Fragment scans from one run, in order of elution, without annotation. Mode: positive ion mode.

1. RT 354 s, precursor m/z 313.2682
Ion m/z	Relative
88.0738	6
105.0326	52
106.0855	39
111.1209	6
121.1021	6
123.0814	7
138.0650	5
149.0589	100
150.0621	12
151.1492	5
167.0675	5
194.1710	6
195.1086	6
203.1036	6
211.2014	6
245.0978	6
255.2315	14
267.1331	5
272.1247	7
279.2351	5
295.0422	5

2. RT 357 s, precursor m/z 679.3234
Ion m/z	Relative
337.1053	76
338.1073	15
365.1364	100
366.1388	17
367.1422	4

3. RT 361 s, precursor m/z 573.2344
Ion m/z	Relative
107.0841	13
144.0914	12
193.0812	10
233.0774	15
238.0403	15
261.1104	28
262.1106	11
281.1377	14
303.1386	10
337.1061	100
338.1067	16
352.2196	11
364.9254	10
365.1362	37
366.1761	14
367.1374	11
409.2378	10
482.3655	10
484.3197	10
502.2782	11
536.9344	12
547.0060	12

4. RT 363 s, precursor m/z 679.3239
Ion m/z	Relative
319.1931	7
333.1686	4
337.1031	59
337.2085	12
338.1081	14
365.1354	100
366.1397	22
367.1393	5

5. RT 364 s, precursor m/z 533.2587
Ion m/z	Relative
105.0336	10
163.0754	12
362.1277	100
363.1308	12
381.0976	8
399.1107	10
503.1385	12
504.1423	6
521.1508	4

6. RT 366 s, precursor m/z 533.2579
Ion m/z	Relative
105.0337	17
163.0752	15
277.0784	6
295.0852	4
301.1032	5
302.1356	6
341.0750	5
362.1270	100
362.1923	4
363.1314	15
365.1281	6
381.1049	15
382.1028	6
399.1134	20
400.1117	8
503.1371	18
504.1487	14
521.1512	6
522.1367	4
531.3691	4

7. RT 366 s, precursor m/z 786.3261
Ion m/z	Relative
99.0759	5
105.0346	10
160.0871	5
163.0747	17
176.1136	6
179.0030	8
197.0100	15
215.0225	5
322.0695	9
333.2037	5
340.0728	8
363.1161	6
365.1347	15
370.2239	7
444.0962	100
445.0987	17
446.1089	7
461.8475	6
462.1053	48
463.1169	10
577.6583	6
602.0759	6

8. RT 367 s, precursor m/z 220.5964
Ion m/z	Relative
79.9861	8
105.0325	87
106.0344	12
108.9770	10
117.0014	8
133.0997	8
150.9808	9
160.9912	22
161.9920	14
163.0742	43
164.0049	8
179.0005	30
191.0588	25
197.0130	20
198.0127	15
200.0612	18
207.9952	9
209.0646	100
211.0602	15
215.0254	14
218.0701	35
219.0740	8

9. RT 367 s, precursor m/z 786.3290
Ion m/z	Relative
105.0330	12
163.0758	18
178.9986	9
197.0112	5
197.1330	4
223.0243	4
240.2295	4
253.0142	6
316.2022	4
319.0530	5
340.0677	9
399.1147	6
443.0823	6
444.0955	73
445.0987	13
446.0981	6
462.1064	100
463.1097	15
466.0999	5
485.1177	6
512.7997	4
784.4969	5

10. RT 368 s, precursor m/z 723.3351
Ion m/z	Relative
381.1097	100
382.1119	20
383.1062	17
721.4857	4

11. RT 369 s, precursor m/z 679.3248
Ion m/z	Relative
337.1039	38
338.1069	7
365.1365	100
366.1386	26
367.1392	4

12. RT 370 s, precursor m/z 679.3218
Ion m/z	Relative
337.1046	52
338.1085	9
365.1365	100
366.1382	23
367.1433	5

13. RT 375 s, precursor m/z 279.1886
Ion m/z	Relative
95.0877	7
105.0366	5
109.1037	5
121.0281	11
147.1142	6
149.0222	100
150.0256	20
151.0280	4
165.1297	5
167.0356	5
193.1559	6
195.9151	5
211.1671	5
213.0115	5
219.2194	5
231.9329	5
236.9436	8
245.2273	9
262.0432	5
269.0574	5

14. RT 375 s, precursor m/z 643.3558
Ion m/z	Relative
121.0997	8
149.0625	7
149.1323	6
150.1002	7
175.0125	6
204.9897	7
225.1672	7
243.1690	7
251.1329	7
267.1570	7
279.9537	7
297.0701	7
301.1378	7
315.1302	8
340.1461	6
355.2225	8
365.1350	100
366.1384	11
436.0770	6
480.8783	8
493.7686	8
625.4421	10

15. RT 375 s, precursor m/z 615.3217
Ion m/z	Relative
128.1170	6
138.0956	6
191.1853	5
235.0682	6
275.2169	6
331.2796	5
336.2011	5
337.1058	100
337.2007	6
338.1039	19
339.1072	13
372.2275	6
407.2456	6
438.3635	5
459.2919	6
469.2433	5
529.7994	5
557.2702	7
573.3469	5
588.6821	5
600.4041	8
613.3933	5

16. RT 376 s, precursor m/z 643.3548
Ion m/z	Relative
105.0346	5
111.0750	4
137.1301	5
184.0749	4
218.9840	5
233.1518	5
261.1044	4
295.8345	5
301.1552	5
313.2079	5
337.1035	4
347.1822	4
365.1372	100
366.1396	18
367.1352	13
453.6764	4
455.4695	6
493.0003	5
512.3814	5
607.4106	5
622.0807	4

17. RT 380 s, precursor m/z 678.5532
Ion m/z	Relative
337.1051	47
338.1085	10
365.1359	100
366.1395	13

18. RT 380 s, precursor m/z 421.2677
Ion m/z	Relative
134.1017	4
203.1664	4
271.2045	4
277.2228	4
321.2890	4
339.1606	4
341.2649	100
342.2711	21
343.2730	9
351.2730	4
419.2746	11

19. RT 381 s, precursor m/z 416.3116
Ion m/z	Relative
104.8839	6
133.0846	8
151.0953	30
152.0970	8
173.9910	6
194.9785	6
213.2206	7
223.1670	8
235.0989	7
235.2147	7
257.2473	10
275.8903	9
295.0417	7
319.2828	100
320.2897	13
327.1062	7
331.2147	7
334.1702	7
379.2534	7
396.2870	8
399.0757	7
401.2140	7

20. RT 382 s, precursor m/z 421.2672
Ion m/z	Relative
141.0906	4
217.1988	4
242.1315	4
263.2354	7
319.2915	6
322.1875	4
327.2650	11
341.0671	4
341.2657	100
342.2675	23
407.8156	4
418.2036	4
419.2515	8
419.2820	8

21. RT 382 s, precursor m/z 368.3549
Ion m/z	Relative
93.0687	7
106.0866	100
133.0997	8
194.8618	9
195.0332	8
227.1312	8
229.0894	11
238.0650	10
238.9586	7
307.2614	20
308.2557	9
311.1458	7
327.1923	12
345.2288	8
350.3030	19
351.3077	5
365.1396	13
366.1409	73
366.2867	12

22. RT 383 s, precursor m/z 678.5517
Ion m/z	Relative
337.1046	54
338.1098	10
365.1353	100
366.1383	22
367.1341	4
661.4482	5

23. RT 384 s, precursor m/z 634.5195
Ion m/z	Relative
93.0688	13
133.1084	15
135.0774	14
175.1020	13
177.1161	15
201.1593	15
291.2300	41
301.2070	13
309.1982	13
317.2356	23
322.1127	13
335.2591	21
337.1052	60
338.1137	19
343.7898	13
367.1968	13
372.2200	13
397.3920	14
423.6575	16
459.2623	14
617.4266	100
618.4279	45

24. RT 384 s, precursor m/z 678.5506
Ion m/z	Relative
167.1106	5
337.1053	53
338.1082	15
365.1355	100
366.1401	22
661.4519	9
662.4437	6

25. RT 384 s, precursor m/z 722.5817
Ion m/z	Relative
119.0479	27
121.0658	35
135.0797	27
163.1116	33
175.0968	60
177.1110	34
218.2403	29
221.1654	27
247.2070	30
255.1821	28
291.2342	37
311.7810	29
334.8611	27
363.1430	29
365.1402	40
379.1508	60
383.7385	31
501.3836	27
705.4788	83
706.4815	100
707.4919	34
719.2744	27

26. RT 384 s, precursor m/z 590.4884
Ion m/z	Relative
89.0582	15
118.0759	16
122.0713	15
127.1109	17
127.1490	17
133.0861	28
160.9941	17
186.1280	15
221.1371	15
234.0787	15
247.2101	17
289.2511	15
291.2272	16
297.2451	15
317.2569	18
337.0974	16
365.1340	25
447.2570	28
509.4918	15
573.3996	100
574.4029	44
575.4058	21

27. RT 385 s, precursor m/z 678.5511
Ion m/z	Relative
133.0904	5
177.1104	7
337.1054	59
338.1092	9
365.1360	100
366.1389	32
367.1437	8
661.4531	17
662.4540	6

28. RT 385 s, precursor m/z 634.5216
Ion m/z	Relative
91.0534	9
121.0643	12
132.0718	9
133.0861	9
177.1143	11
211.1498	11
214.1215	10
222.1404	9
233.1093	9
235.1262	9
255.1598	16
266.1628	9
277.1399	9
290.7272	10
291.2400	9
337.1041	26
338.1050	12
353.2104	11
491.2795	11
617.4271	100
618.4330	30
619.4277	14

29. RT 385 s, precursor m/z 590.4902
Ion m/z	Relative
105.0652	15
108.0906	15
121.0655	17
121.0979	22
122.0658	19
133.0860	16
160.1299	18
195.1228	17
219.1252	18
240.1156	17
247.2052	24
292.2355	25
297.1662	16
335.2557	28
379.2949	20
447.2634	35
469.3425	23
509.2672	16
529.3649	17
573.4030	100
574.4059	53
575.3996	23

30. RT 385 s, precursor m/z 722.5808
Ion m/z	Relative
121.0651	51
147.1432	45
159.1176	43
163.1049	45
237.1395	55
251.0038	42
291.2334	42
317.2497	43
367.1586	43
379.1581	75
397.2491	47
467.2300	43
487.2323	51
532.8746	42
544.3546	53
590.2656	40
592.1267	40
640.4630	42
705.4796	100
706.4860	53
716.4189	42
719.8128	43

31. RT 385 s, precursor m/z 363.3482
Ion m/z	Relative
105.0317	34
106.0348	23
133.0865	33
135.0981	20
161.0344	16
163.0759	100
164.0784	44
165.0801	19
177.1082	23
195.1257	17
203.9095	22
228.0670	21
239.1646	18
243.0982	44
270.1282	25
272.0859	19
287.8697	16
297.2210	22
338.6773	19
340.6634	20
354.2041	17
361.2245	20

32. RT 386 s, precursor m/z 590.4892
Ion m/z	Relative
105.0326	6
121.0656	4
127.1467	5
133.0864	16
177.1130	18
209.1169	6
221.1404	13
247.2033	8
265.1640	5
265.1906	4
273.2173	7
291.2317	12
292.2373	8
317.2566	5
335.2600	20
336.2616	7
337.1074	6
447.2586	19
448.2604	4
486.3416	4
573.3987	100
574.4034	26

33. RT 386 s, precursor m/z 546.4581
Ion m/z	Relative
133.0865	18
134.0891	7
141.0528	8
142.9363	7
146.0214	7
155.1178	7
165.0888	12
209.1208	12
291.2290	16
292.2336	9
293.8645	7
315.1829	14
335.2564	14
337.1062	17
338.0991	7
403.2333	24
404.2396	25
453.9896	7
529.3727	100
530.1334	7
530.3758	39
539.3376	9

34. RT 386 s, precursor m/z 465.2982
Ion m/z	Relative
133.0836	6
157.0727	5
180.9350	5
183.0082	4
190.8665	4
213.0057	4
227.8183	5
233.1608	5
247.8981	4
261.1589	7
277.0968	4
283.1730	4
317.2389	6
322.1589	5
338.1871	5
365.7883	6
385.2910	100
386.2999	24
403.3031	6
423.1785	5
440.9397	6
463.3030	91

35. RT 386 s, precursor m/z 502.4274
Ion m/z	Relative
133.0888	7
177.1100	15
189.0771	7
209.1184	19
221.1399	7
227.1615	7
247.2070	14
291.2285	24
296.2380	7
297.1660	12
314.9625	8
315.1795	10
323.7345	8
335.2624	11
359.2048	47
360.2090	8
361.2165	7
435.0396	7
485.2218	8
485.3469	100
486.3505	30
487.3540	16

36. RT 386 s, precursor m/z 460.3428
Ion m/z	Relative
107.0492	14
107.0862	7
127.0346	8
132.0923	8
133.0835	7
165.0899	7
177.1151	19
179.1130	8
195.1241	18
209.1169	15
247.2110	9
291.2401	9
315.1803	97
335.2721	8
362.7147	8
363.3115	100
364.3114	23
365.3245	7
415.2650	7
441.3215	78
442.3194	30
444.3279	10

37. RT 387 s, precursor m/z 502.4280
Ion m/z	Relative
119.0521	5
121.0646	6
133.0846	19
160.1223	5
165.0922	11
177.1108	7
247.2047	4
274.0339	4
291.2324	13
336.2721	10
356.1372	5
359.2057	40
360.2101	23
361.2182	5
365.1359	4
472.8116	5
485.3449	100
486.3504	25
487.3512	8

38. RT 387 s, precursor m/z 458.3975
Ion m/z	Relative
121.0640	8
133.0847	12
165.0870	7
195.1204	11
209.1184	7
265.1775	4
291.2313	9
310.0108	5
314.8072	4
315.1804	100
316.1832	19
317.1907	4
363.3086	14
364.3161	7
434.0750	5
441.3189	70
442.3227	23
443.3240	4

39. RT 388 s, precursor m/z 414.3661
Ion m/z	Relative
121.0652	12
133.0867	6
139.0012	7
144.8872	7
163.0748	7
165.0944	11
183.0996	7
191.0148	8
209.1162	17
210.1195	8
219.1015	7
271.1541	100
272.1539	21
272.1939	9
273.1648	6
287.0234	9
288.1495	7
335.2210	6
353.2120	9
397.2937	25
405.4980	9
412.3650	10

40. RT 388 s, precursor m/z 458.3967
Ion m/z	Relative
103.0550	10
121.0641	8
131.0752	4
133.0870	12
142.1197	8
165.0921	6
166.0917	4
177.1120	9
209.1179	8
247.2033	8
253.1424	4
273.2282	4
291.2273	6
315.1796	100
316.1837	16
317.1873	7
335.2565	7
377.7638	5
395.1674	5
416.0716	7
441.3218	95
442.3228	27

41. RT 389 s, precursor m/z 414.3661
Ion m/z	Relative
92.0606	4
121.0659	6
121.1000	4
125.1326	4
127.1512	4
133.0863	5
153.0275	4
165.0899	12
166.0917	4
177.1055	11
227.1286	4
247.1224	4
271.1545	100
272.1590	15
273.1582	7
291.2334	9
302.0666	6
312.6696	4
353.2317	5
395.3729	5
397.2944	15
398.3001	14

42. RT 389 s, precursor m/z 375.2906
Ion m/z	Relative
125.1370	61
149.0594	76
207.0501	58
227.1285	58
249.0671	85
255.1534	58
293.6770	67
318.9800	76
336.2192	67
337.1061	100
338.2895	70
364.2461	70
371.2039	58

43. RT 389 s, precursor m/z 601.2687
Ion m/z	Relative
105.0331	15
129.0797	16
153.0866	17
163.0768	36
197.0158	15
198.1057	17
221.1428	15
233.0794	27
261.1085	34
318.1993	20
320.1849	21
341.1992	18
364.7699	17
365.1311	100
433.9951	15
477.1230	15
502.8266	17
505.3264	18
547.7505	16
558.2890	16
593.9324	17
594.4268	15

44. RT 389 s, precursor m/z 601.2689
Ion m/z	Relative
105.0325	29
125.0992	29
177.1108	31
209.0172	28
232.1297	34
254.1444	31
261.1062	31
287.1750	28
321.2672	28
343.2619	31
365.1372	100
366.1359	35
367.2612	30
368.0046	31
453.0453	34
479.0226	30
505.2790	29
516.1999	28
525.1826	28
548.4812	39
548.9050	28
594.4240	45

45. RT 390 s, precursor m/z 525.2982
Ion m/z	Relative
98.9731	25
133.0847	92
143.0075	27
162.1185	26
177.1070	36
189.0415	38
207.0872	28
210.1138	29
223.1424	53
225.1518	89
241.1454	25
243.1632	74
259.1602	32
261.1723	53
269.1787	53
278.1534	29
287.1900	29
327.2010	100
445.2888	59
507.3954	30
509.4021	62
510.4127	41

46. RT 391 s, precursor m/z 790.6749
Ion m/z	Relative
133.0838	59
177.1097	44
183.2072	71
220.1239	76
247.0473	74
324.2605	68
337.1017	53
416.0714	56
441.2736	68
473.3391	65
476.0334	56
708.2678	56
733.9041	79
773.5536	100
774.5659	79

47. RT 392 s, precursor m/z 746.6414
Ion m/z	Relative
133.0883	28
161.1075	31
177.1097	28
205.1377	33
221.1458	38
224.1599	33
233.1425	31
265.1679	32
369.1917	31
393.2369	29
409.2982	33
441.2694	53
476.3068	32
483.3634	99
484.3697	42
519.8970	29
547.3297	32
682.4482	33
692.8755	29
729.5368	100
731.5443	42
743.4839	32

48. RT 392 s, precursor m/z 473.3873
Ion m/z	Relative
133.0838	44
166.0916	34
203.1662	29
221.1369	31
221.1724	28
254.1380	31
301.2136	27
318.2063	30
349.2595	27
356.2498	27
362.2280	50
373.2021	29
384.7358	28
436.1432	28
443.1508	28
454.3199	28
461.8412	49
462.3353	51
464.3229	56
464.8141	100
470.8551	40
471.3379	30

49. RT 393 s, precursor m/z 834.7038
Ion m/z	Relative
99.1176	36
133.0860	64
178.1140	34
179.0067	36
219.1223	45
223.1610	34
243.0916	36
292.9008	41
293.2072	38
316.6833	38
360.2050	43
440.8397	43
495.0595	43
575.2887	36
591.0773	36
663.3206	43
680.8396	45
681.3792	38
747.8287	47
787.2530	45
817.5897	84
818.5936	100

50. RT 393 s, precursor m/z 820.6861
Ion m/z	Relative
133.0839	54
175.0941	41
177.1124	76
221.1413	43
267.7058	37
283.1497	48
333.0008	41
338.1068	35
363.2982	37
397.2452	37
518.3120	39
530.3259	48
573.3375	41
585.0603	41
611.0027	35
625.6063	37
803.5753	100
804.5536	56
817.6002	50
818.5935	52

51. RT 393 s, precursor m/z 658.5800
Ion m/z	Relative
117.0884	22
121.1023	22
122.9625	22
133.0865	27
219.0487	22
221.1372	29
253.2167	22
277.9183	23
315.2863	37
328.0740	29
345.2400	24
365.1257	27
415.2894	25
454.3414	25
455.3421	21
517.1131	21
575.2674	21
626.9099	22
634.8149	23
639.3716	21
641.4870	100
642.4924	93

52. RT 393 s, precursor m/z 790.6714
Ion m/z	Relative
111.1148	21
127.0795	22
177.1130	20
179.0838	18
221.1351	42
222.1375	19
260.1767	17
265.1583	19
353.2155	23
366.1346	17
432.4187	22
576.7893	20
579.4568	25
584.9401	19
591.3654	23
655.2496	17
693.1744	17
708.7340	24
729.5484	19
737.8635	21
773.5627	100
774.5728	50

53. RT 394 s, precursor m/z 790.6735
Ion m/z	Relative
133.0864	71
154.1216	30
161.1177	31
177.1143	26
189.0444	27
227.2353	24
265.1713	46
286.8586	27
309.1908	32
315.2750	29
355.7100	29
365.1537	24
385.2199	30
444.1060	24
449.2155	31
485.2834	29
507.3488	25
528.9762	25
605.5648	25
685.5532	25
773.5585	100
774.5636	51

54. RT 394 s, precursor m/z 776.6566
Ion m/z	Relative
96.0596	34
109.1016	50
122.1504	36
213.2322	41
221.1376	41
227.2426	43
271.2634	36
301.2737	36
320.2847	41
338.1067	34
375.7650	40
461.3011	52
500.9829	36
505.3088	38
614.3591	50
626.9598	43
667.9115	38
759.5453	100
760.5449	52
762.5642	43
773.5621	90
774.5696	81

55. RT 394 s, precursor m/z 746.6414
Ion m/z	Relative
105.0693	19
127.1490	17
133.0894	26
167.1080	16
193.1228	17
219.1292	18
221.1282	16
261.1012	17
265.1648	19
321.2141	17
337.1023	15
373.0106	15
409.2866	21
428.1462	15
467.3504	17
505.2149	15
524.3542	15
574.8048	16
641.4636	18
703.0925	15
729.5326	100
730.5312	57

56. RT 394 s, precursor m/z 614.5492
Ion m/z	Relative
133.0869	22
177.1113	36
189.0459	31
207.0187	19
207.0531	27
221.1384	48
230.1530	21
233.0715	29
234.0726	17
261.1719	20
277.0988	31
315.2882	18
327.1960	32
337.1055	24
355.2396	19
415.2495	20
474.9847	18
582.3513	20
593.8504	26
597.4569	100
598.4597	49
599.4595	20

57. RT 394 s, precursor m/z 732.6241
Ion m/z	Relative
133.0846	60
155.1476	37
177.1111	37
196.1908	37
205.1421	38
215.0214	38
221.1329	52
227.2336	63
263.2065	35
265.1648	37
272.9229	35
299.8146	35
301.3036	37
315.2890	63
407.0372	43
472.5656	38
671.3792	35
671.6780	35
715.5148	100
716.5274	44
729.5422	68
730.5286	59

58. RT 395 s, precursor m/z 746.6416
Ion m/z	Relative
111.1161	33
116.0623	29
133.0825	40
161.1234	33
163.0768	28
164.9534	28
177.1099	28
215.0212	27
265.1768	36
271.2651	33
315.2856	48
330.7513	35
349.1518	27
433.2437	30
466.1129	28
547.3367	48
639.4767	31
653.2963	30
714.7591	28
729.5347	100
730.5346	93
731.5420	76

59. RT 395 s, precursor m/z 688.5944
Ion m/z	Relative
133.0843	21
134.0844	13
137.0951	15
149.0589	16
150.1659	13
177.1125	22
213.2233	19
219.1339	16
228.2355	14
250.8619	14
265.1605	19
301.2726	17
327.1813	14
346.0159	14
441.2611	15
496.7416	15
561.9544	15
619.3162	22
671.4921	100
672.4996	50
685.5095	30
686.5123	38

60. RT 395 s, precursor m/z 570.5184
Ion m/z	Relative
113.1316	13
133.0878	31
177.1118	27
221.1382	25
222.1403	13
252.1736	17
282.6913	13
315.1600	19
337.1078	19
371.2260	31
372.2335	22
409.2419	13
423.3542	13
451.2401	17
502.3629	13
507.7739	13
509.4015	14
525.1416	13
538.8499	13
553.4310	100
554.4367	70
568.4427	19

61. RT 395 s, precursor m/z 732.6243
Ion m/z	Relative
131.0683	53
133.0822	73
203.0784	39
261.2102	41
271.2304	49
296.0600	41
309.1899	39
397.2410	43
400.7238	47
416.0563	39
416.0958	49
419.3222	39
421.3766	47
465.3749	41
549.3104	41
564.3843	51
589.1016	41
712.4063	45
715.5169	80
716.5269	51
729.5376	73
730.5419	100

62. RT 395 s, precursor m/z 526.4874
Ion m/z	Relative
102.0706	8
123.0440	6
123.0793	6
131.0706	11
133.0840	16
153.0816	7
177.1115	26
183.2082	9
199.9175	6
221.1394	9
233.0484	6
267.1789	6
309.1877	9
327.2029	33
371.2192	7
428.2610	9
507.3781	10
508.3982	7
509.4023	100
510.4047	22
511.4094	15
524.4294	7

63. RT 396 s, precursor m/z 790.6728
Ion m/z	Relative
117.0905	37
133.0836	32
160.1248	29
177.1109	43
201.1084	30
207.1187	24
227.2334	27
273.2643	24
303.8972	38
315.2903	27
322.9550	23
365.1380	26
365.2370	24
432.2985	24
440.1675	24
445.1034	26
447.2620	24
573.3561	23
619.2865	23
773.5607	100
774.5728	33
783.2355	27

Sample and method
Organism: Homo sapiens
MS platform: maXis
Material: skin swab
Title: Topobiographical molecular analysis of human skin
